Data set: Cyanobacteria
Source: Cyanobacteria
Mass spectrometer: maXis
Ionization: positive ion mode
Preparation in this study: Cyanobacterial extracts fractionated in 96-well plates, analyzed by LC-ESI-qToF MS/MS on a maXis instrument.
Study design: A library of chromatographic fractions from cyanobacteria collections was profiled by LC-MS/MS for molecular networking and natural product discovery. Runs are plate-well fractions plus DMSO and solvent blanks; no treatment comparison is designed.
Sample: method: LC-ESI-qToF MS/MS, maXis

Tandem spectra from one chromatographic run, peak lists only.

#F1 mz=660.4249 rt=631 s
657.379/23
625.429/22
620.483/27
535.114/23
375.226/45
374.282/23
374.228/100
359.217/47
356.213/32
332.221/40
331.222/100
304.273/32
303.266/28
252.875/34
226.953/33
189.013/23
175.118/27
130.004/26

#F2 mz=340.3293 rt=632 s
338.239/75
338.108/84
275.276/100
238.262/98
205.080/71
204.060/73
142.120/78
135.004/88
111.122/75

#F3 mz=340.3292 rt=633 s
338.140/66
327.189/68
323.167/79
311.989/68
299.160/92
297.064/79
270.972/96
204.983/68
179.199/100
172.174/100
135.000/79
132.993/72

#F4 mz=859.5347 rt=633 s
859.539/19
857.707/7
719.843/7
583.863/5
538.322/6
523.598/8
522.601/10
517.406/7
459.313/5
443.303/12
442.302/34
441.299/100
439.276/5
386.258/6
243.935/6
235.146/5
226.948/9
153.099/6

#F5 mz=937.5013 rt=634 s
934.602/17
933.592/18
659.275/51
654.296/23
608.803/12
595.276/23
581.213/13
566.247/17
565.234/14
538.221/19
537.221/20
523.597/53
522.594/100
520.583/14
441.293/25
430.921/19
405.266/11
226.951/23

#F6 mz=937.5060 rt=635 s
935.625/11
933.618/14
660.279/11
659.279/43
654.301/12
594.295/12
538.241/16
537.225/13
524.606/15
523.599/59
522.596/100
522.252/12
505.237/14
469.922/13
442.298/12
441.289/14
362.924/17
226.954/18

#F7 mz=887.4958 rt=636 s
885.552/100
884.631/20
856.428/22
751.469/20
580.223/20
519.296/21
472.259/23
470.323/25
469.940/21
467.538/28
466.526/27
456.304/19
442.292/21
441.295/45
430.908/27
402.272/20
235.140/23
226.955/82

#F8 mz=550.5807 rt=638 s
548.559/56
547.692/39
547.357/34
481.274/100
448.340/35
397.236/40
397.022/37
381.215/34
345.889/37
307.197/40
282.312/35
265.959/35
173.089/44
135.006/34
134.120/36
130.158/51
129.051/39
108.082/45

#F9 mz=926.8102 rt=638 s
886.561/13
885.552/21
683.281/9
654.298/12
653.297/26
608.258/12
607.247/16
593.274/33
583.872/10
566.254/20
565.241/17
510.584/11
509.581/29
508.582/100
503.245/12
443.301/10
441.305/30
226.950/29

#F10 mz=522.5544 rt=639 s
520.816/32
520.582/66
503.301/37
488.327/36
479.298/31
456.346/30
442.387/30
442.313/35
441.301/100
385.190/35
334.794/30
332.227/34
315.213/37
270.314/60
254.886/36
252.873/30
241.102/35
226.952/50

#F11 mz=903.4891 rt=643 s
770.850/12
663.306/17
662.305/45
661.302/100
660.294/9
593.286/8
576.264/22
575.266/62
548.276/12
520.239/8
516.258/15
515.245/22
481.555/10
474.238/9
459.218/9
441.299/10
362.928/13
226.953/18

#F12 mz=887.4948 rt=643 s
885.557/80
883.605/38
883.236/29
882.917/34
650.873/29
613.367/28
576.270/30
520.254/29
515.244/31
469.300/45
466.537/35
446.892/43
441.310/44
362.932/44
334.248/33
300.821/31
243.797/34
226.952/100

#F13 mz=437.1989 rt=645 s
435.349/49
435.284/38
400.268/49
395.351/39
371.158/100
367.187/41
332.138/38
315.158/40
307.860/38
300.968/43
265.962/44
252.882/36
243.947/56
226.951/42
217.100/40
205.028/38
185.894/52
150.123/40

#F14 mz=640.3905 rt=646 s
638.673/49
638.565/42
638.486/100
638.446/38
637.364/40
637.321/36
431.292/35
420.939/30
374.170/38
300.972/29
295.250/31
294.939/30
283.261/40
227.206/29
226.952/62
203.059/29
199.992/29
137.066/32

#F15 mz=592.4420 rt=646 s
590.824/52
590.622/45
590.389/44
590.279/42
589.436/97
577.198/42
555.378/37
550.732/47
525.301/53
464.298/39
457.284/42
456.845/36
256.273/36
184.889/77
173.076/100
172.093/36
147.087/35
137.827/39

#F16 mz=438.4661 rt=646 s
436.275/58
435.480/47
412.754/64
406.714/49
399.305/53
379.298/53
373.155/47
371.164/70
369.046/53
368.951/62
359.278/47
352.907/49
315.153/100
241.188/48
233.082/64
172.135/48
136.083/66
110.143/63

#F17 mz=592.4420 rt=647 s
590.463/37
590.354/20
589.886/29
589.435/43
589.395/39
589.378/21
589.365/23
574.472/22
525.406/18
525.289/40
521.492/20
441.294/38
347.163/27
326.182/21
297.332/20
277.075/20
173.079/100
158.962/20

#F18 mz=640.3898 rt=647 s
638.686/51
638.561/58
638.485/100
638.415/63
638.333/53
637.971/72
636.463/83
575.130/44
570.302/47
417.176/45
330.740/41
311.297/96
283.260/88
232.915/49
226.952/61
218.919/45
216.901/42
173.157/43

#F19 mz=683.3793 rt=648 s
681.513/68
679.490/89
661.914/100
614.462/69
443.354/67
413.389/69
312.291/61
310.182/63
306.172/73
301.208/61
300.100/69
294.946/57
274.973/61
273.141/71
188.103/57
174.074/57
150.123/72
135.006/59

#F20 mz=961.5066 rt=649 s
959.771/33
959.706/35
958.728/34
867.794/30
799.525/38
708.348/30
682.447/32
670.154/31
659.362/34
529.042/30
442.298/40
441.299/100
430.912/30
297.064/28
265.968/30
258.152/30
243.935/52
226.953/69

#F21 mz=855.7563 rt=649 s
853.579/3
787.835/3
719.863/3
533.247/2
507.291/2
443.301/3
442.298/20
441.296/100
440.511/2
440.388/3
439.507/4
438.502/14
431.949/3
326.833/2
315.153/6
243.948/2
226.954/6
158.962/4

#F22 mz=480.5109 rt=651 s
477.220/7
465.910/7
459.320/9
443.321/9
442.296/37
441.295/100
432.316/7
418.301/7
414.420/7
337.167/9
327.750/11
319.262/8
291.039/8
254.288/7
226.949/11
224.234/7
206.955/8
136.113/8

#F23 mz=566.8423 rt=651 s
565.271/14
565.213/10
564.633/10
564.596/23
564.396/11
564.287/18
524.848/10
524.290/10
498.896/11
442.290/17
430.913/54
382.808/9
362.928/100
294.936/34
287.150/10
284.314/10
226.950/69
158.963/34

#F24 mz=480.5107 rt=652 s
477.307/11
461.245/7
442.299/33
441.394/8
441.293/100
434.374/8
431.299/7
425.776/8
413.261/8
400.222/10
388.233/7
329.127/8
278.174/7
270.310/7
260.940/7
230.126/7
226.944/7
216.921/7

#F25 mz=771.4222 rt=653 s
769.498/20
769.459/22
634.879/44
566.896/28
498.900/38
441.299/24
430.913/80
363.931/31
362.929/52
355.272/22
349.257/22
300.990/23
294.941/51
226.953/100
172.116/19
158.966/38
153.055/21
150.094/20

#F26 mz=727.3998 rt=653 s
725.564/85
724.055/47
686.431/100
685.433/100
664.804/48
582.463/48
562.371/59
520.234/48
516.411/52
456.320/50
306.893/46
305.168/45
296.975/47
252.870/63
243.936/47
229.141/47
226.952/99
158.967/46

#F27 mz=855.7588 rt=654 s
853.607/5
851.582/6
719.844/6
595.883/5
443.311/6
442.300/16
441.295/100
439.514/9
439.234/5
438.504/32
437.816/5
427.276/7
379.908/5
362.926/7
315.153/8
294.938/5
226.950/25
93.072/5

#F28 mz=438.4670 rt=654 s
436.290/49
435.329/44
429.205/43
403.143/42
373.177/37
371.170/57
356.436/35
316.159/55
315.160/100
314.373/36
300.968/52
263.279/41
232.979/69
210.203/45
190.892/44
174.148/47
172.115/42
107.970/42

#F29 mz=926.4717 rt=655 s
886.540/32
885.553/68
854.375/20
683.287/42
657.545/20
653.296/100
652.288/26
607.253/49
593.276/36
565.246/29
539.225/25
509.588/25
508.586/68
495.568/28
494.560/35
447.907/26
430.909/23
226.951/23

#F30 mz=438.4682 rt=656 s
436.745/35
436.276/38
371.166/100
370.005/34
327.210/45
321.142/44
318.229/49
317.207/50
316.174/38
315.195/35
315.158/37
300.966/48
248.130/48
232.983/34
217.103/41
214.252/63
189.021/49
177.114/34

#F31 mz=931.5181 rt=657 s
886.565/15
885.543/26
800.558/15
654.299/33
653.296/58
608.255/22
607.251/39
606.245/26
594.281/33
593.274/72
566.250/27
565.242/100
521.253/24
508.575/14
504.243/17
503.240/32
494.567/13
158.963/17

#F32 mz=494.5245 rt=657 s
491.289/13
456.314/42
455.521/15
455.312/100
429.166/11
423.174/12
412.180/11
364.766/13
362.933/12
357.778/11
307.186/14
288.131/13
271.047/10
270.311/23
243.287/13
242.284/23
226.951/34
172.116/11

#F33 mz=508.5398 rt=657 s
506.573/17
505.519/11
471.104/13
446.975/12
442.299/18
441.295/100
440.158/12
439.236/11
420.673/11
358.263/11
311.943/11
281.156/13
270.313/13
256.299/19
243.117/11
226.956/12
184.157/10
166.091/13

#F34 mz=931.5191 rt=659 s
886.554/24
885.552/37
843.542/24
799.560/25
659.285/16
654.299/38
653.299/58
607.256/39
606.251/22
594.279/50
593.275/74
567.288/17
566.285/28
566.250/41
565.246/100
521.259/17
503.243/38
226.955/17

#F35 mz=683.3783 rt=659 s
679.509/48
528.855/56
501.416/46
472.903/45
442.805/45
437.953/48
373.335/54
356.218/48
311.292/46
305.167/50
249.146/50
242.100/47
226.957/100
217.103/49
212.166/47
167.111/45
158.964/72
150.132/47

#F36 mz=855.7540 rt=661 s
851.618/11
851.589/11
837.539/16
566.881/11
526.272/11
455.323/11
443.309/13
442.305/19
441.296/100
439.504/41
438.504/78
427.293/13
421.253/12
391.239/11
315.153/12
313.008/11
256.967/11
226.952/34

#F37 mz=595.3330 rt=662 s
593.579/56
593.374/100
592.394/44
592.342/49
563.358/42
526.113/57
456.312/86
446.496/42
320.872/45
311.304/41
294.932/41
284.307/45
282.328/46
257.133/44
253.252/49
226.947/70
184.885/64
129.055/51

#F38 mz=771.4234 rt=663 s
769.507/41
769.467/28
768.493/32
700.839/22
634.877/29
566.885/67
533.259/33
516.247/30
515.249/39
498.902/91
489.222/30
430.911/59
362.982/27
362.925/46
341.272/24
266.985/23
226.952/100
83.935/26

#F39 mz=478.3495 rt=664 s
476.782/17
476.335/17
476.107/24
475.355/21
475.094/23
466.023/20
441.297/100
430.293/18
429.237/20
413.269/18
357.195/20
313.086/19
293.171/17
276.939/18
268.104/30
189.021/18
149.024/21
107.050/21

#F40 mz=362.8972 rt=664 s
361.269/10
361.201/9
361.149/20
360.228/8
360.156/9
312.073/8
311.968/9
227.959/8
226.951/100
226.899/8
214.997/12
213.946/10
184.884/8
161.055/8
159.964/15
158.964/100
156.989/8
132.047/9

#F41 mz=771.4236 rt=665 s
769.506/33
768.517/33
634.868/18
566.891/41
533.249/21
516.252/30
515.244/46
498.899/75
487.241/18
455.328/19
430.915/100
362.925/22
321.160/18
265.965/17
263.983/16
226.951/94
158.964/43
122.093/16

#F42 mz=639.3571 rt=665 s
637.527/52
637.388/79
636.828/33
606.914/36
553.363/33
534.359/36
499.916/43
439.171/38
420.890/34
325.295/35
311.294/78
301.186/32
283.262/65
228.957/40
226.952/100
216.918/36
203.073/41
158.965/33

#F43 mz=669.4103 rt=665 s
667.643/31
667.456/36
667.401/58
665.963/29
596.402/27
441.269/27
430.921/28
377.993/31
364.086/30
362.934/47
323.089/26
311.292/99
283.264/100
275.167/30
226.949/54
158.960/44
153.102/30
119.079/31

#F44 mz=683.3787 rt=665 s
681.877/69
680.514/55
662.932/47
650.426/52
613.337/100
601.451/50
584.942/68
516.854/43
438.965/49
413.000/47
390.276/51
390.248/42
371.166/69
326.286/49
305.974/42
270.334/64
269.203/43
267.164/42

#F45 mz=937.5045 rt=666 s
935.554/60
934.605/32
933.601/81
932.598/29
660.296/23
659.360/22
659.275/85
654.300/38
609.257/27
580.265/27
579.261/22
566.263/35
551.238/21
537.224/26
522.598/81
509.587/35
508.580/51
226.950/100

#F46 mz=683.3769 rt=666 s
681.377/43
613.355/54
496.262/50
456.235/47
441.296/45
388.858/43
371.235/52
362.922/50
346.889/56
311.288/51
273.167/49
226.952/100
226.130/43
218.927/45
174.090/47
158.961/75
151.131/47
150.129/95

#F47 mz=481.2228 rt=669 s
479.320/15
479.162/17
478.452/14
478.104/14
442.293/41
441.302/100
343.278/14
343.230/15
314.077/23
312.093/32
275.164/16
262.979/14
243.941/15
226.952/14
221.123/15
173.020/15
158.963/13
121.104/14

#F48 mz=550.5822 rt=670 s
548.528/43
547.830/44
547.599/69
497.280/86
481.255/100
467.552/44
465.534/44
465.266/54
417.235/44
405.329/54
301.714/56
268.310/55
226.955/68
223.992/42
211.166/50
184.108/48
139.074/53
128.958/62

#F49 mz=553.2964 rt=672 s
551.632/31
551.354/37
551.253/9
550.624/57
521.358/9
510.283/9
498.276/51
497.457/9
497.276/100
492.535/10
441.216/11
398.242/8
265.969/8
257.266/8
226.947/9
226.249/9
135.005/8
127.042/9

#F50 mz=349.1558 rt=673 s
347.262/91
347.198/73
347.143/95
301.234/100
268.883/76
178.198/82
152.047/95
117.066/67

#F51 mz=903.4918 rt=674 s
872.533/13
871.534/14
662.304/33
661.301/100
660.303/11
591.263/10
576.272/30
575.265/67
565.269/9
548.280/9
547.273/14
531.235/12
519.235/9
516.248/17
515.240/39
473.229/11
460.224/10
226.951/17

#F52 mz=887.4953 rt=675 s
885.552/59
883.750/54
828.553/66
812.567/45
781.524/43
515.254/44
495.570/52
494.560/71
470.325/100
469.331/67
467.277/43
456.349/46
456.317/45
455.311/48
443.349/43
441.294/77
227.960/70
226.950/55

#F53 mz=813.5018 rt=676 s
811.554/6
810.738/4
810.661/5
677.797/6
537.290/7
536.271/30
535.267/100
534.260/39
495.567/4
494.568/9
462.234/4
448.229/4
430.910/5
338.147/4
270.985/5
226.950/15
150.124/10
135.107/4

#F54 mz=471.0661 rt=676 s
469.382/17
469.329/100
468.464/10
414.396/9
353.119/10
337.137/11
329.164/8
298.172/11
269.993/8
265.964/27
216.921/9
208.076/11
200.957/9
197.076/8
172.116/50
135.001/9
129.990/10
116.053/15

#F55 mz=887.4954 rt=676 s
885.543/76
827.548/44
826.886/34
815.864/34
494.566/43
469.330/100
459.208/33
457.274/35
456.311/74
455.320/85
442.299/61
441.295/45
438.505/49
377.014/33
341.220/35
242.928/32
226.950/76
158.964/36

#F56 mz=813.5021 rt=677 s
811.497/6
810.568/10
781.016/5
746.245/5
605.901/6
537.276/11
536.272/48
535.270/100
534.259/44
494.563/6
462.239/6
461.232/5
456.318/7
455.321/6
430.923/5
373.153/5
226.954/9
150.128/22

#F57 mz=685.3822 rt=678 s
683.433/100
681.879/11
681.375/10
649.902/10
637.555/11
626.531/10
621.391/11
620.414/16
617.521/10
614.656/11
614.420/13
553.390/11
392.219/11
338.293/9
330.298/10
310.286/9
245.012/10
139.114/11

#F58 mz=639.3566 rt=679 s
637.509/18
637.430/100
637.362/39
636.418/61
620.683/17
570.426/20
569.466/18
569.317/29
528.279/18
507.144/18
396.215/26
369.107/23
363.931/19
284.263/31
283.261/50
228.965/17
227.956/18
226.953/31

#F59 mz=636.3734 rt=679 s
634.448/13
634.356/14
633.460/20
611.688/14
498.905/14
484.284/14
438.216/16
432.947/13
430.914/34
396.217/16
362.927/100
310.312/12
283.266/17
226.952/45
221.122/11
215.053/12
189.095/11
158.964/23

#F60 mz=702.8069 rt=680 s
699.433/9
699.400/10
698.979/10
637.431/9
636.421/38
635.884/10
634.860/9
566.886/23
520.522/12
498.973/10
498.907/20
472.371/9
430.918/100
362.928/33
257.101/11
226.952/84
158.964/20
112.123/9
